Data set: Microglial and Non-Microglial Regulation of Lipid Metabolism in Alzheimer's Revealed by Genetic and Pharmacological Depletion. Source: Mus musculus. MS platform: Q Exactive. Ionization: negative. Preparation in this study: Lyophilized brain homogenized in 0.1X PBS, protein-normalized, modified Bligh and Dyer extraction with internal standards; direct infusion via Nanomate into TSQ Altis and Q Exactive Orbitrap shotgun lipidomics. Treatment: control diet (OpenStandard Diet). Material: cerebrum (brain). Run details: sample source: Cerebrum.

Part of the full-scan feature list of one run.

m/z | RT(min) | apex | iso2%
675.484 | 2.67 | 1.8e4 | -
712.463 | 2.67 | 1.7e4 | -
721.460 | 2.67 | 1.7e4 | -
700.482 | 2.67 | 1.7e4 | -
973.548 | 2.67 | 1.7e4 | -
871.947 | 2.68 | 3.2e4 | -
564.342 | 2.68 | 3.0e4 | -
710.467 | 2.68 | 2.8e4 | -
913.527 | 2.68 | 2.8e4 | -
689.393 | 2.68 | 2.7e4 | -
768.543 | 2.68 | 2.5e4 | -
796.483 | 2.68 | 2.5e4 | -
818.531 | 2.68 | 2.3e4 | -
911.557 | 2.68 | 2.3e4 | -
654.573 | 2.68 | 2.3e4 | -
690.586 | 2.68 | 2.2e4 | -
900.857 | 2.68 | 2.1e4 | -
567.272 | 2.68 | 2.1e4 | -
808.568 | 2.68 | 2.1e4 | -
888.847 | 2.68 | 2.1e4 | -
573.328 | 2.68 | 2.0e4 | -
732.479 | 2.68 | 1.9e4 | -
872.838 | 2.68 | 1.9e4 | -
670.957 | 2.68 | 1.7e4 | -
745.556 | 2.69 | 1.7e4 | -
642.494 | 2.69 | 1.5e4 | -
604.324 | 2.69 | 1.4e4 | -
747.496 | 2.69 | 1.4e4 | -
779.576 | 2.69 | 1.7e4 | -
666.343 | 2.71 | 1.6e4 | -
659.548 | 2.72 | 3.2e4 | -
711.435 | 2.74 | 3.2e4 | -
776.556 | 2.74 | 3.2e4 | -
711.365 | 2.74 | 2.9e4 | -
834.563 | 2.74 | 2.3e4 | -
743.541 | 2.74 | 2.0e4 | -
725.936 | 2.74 | 1.8e4 | -
729.455 | 2.74 | 1.8e4 | -
796.541 | 2.74 | 1.6e4 | -
672.504 | 2.74 | 1.6e4 | -
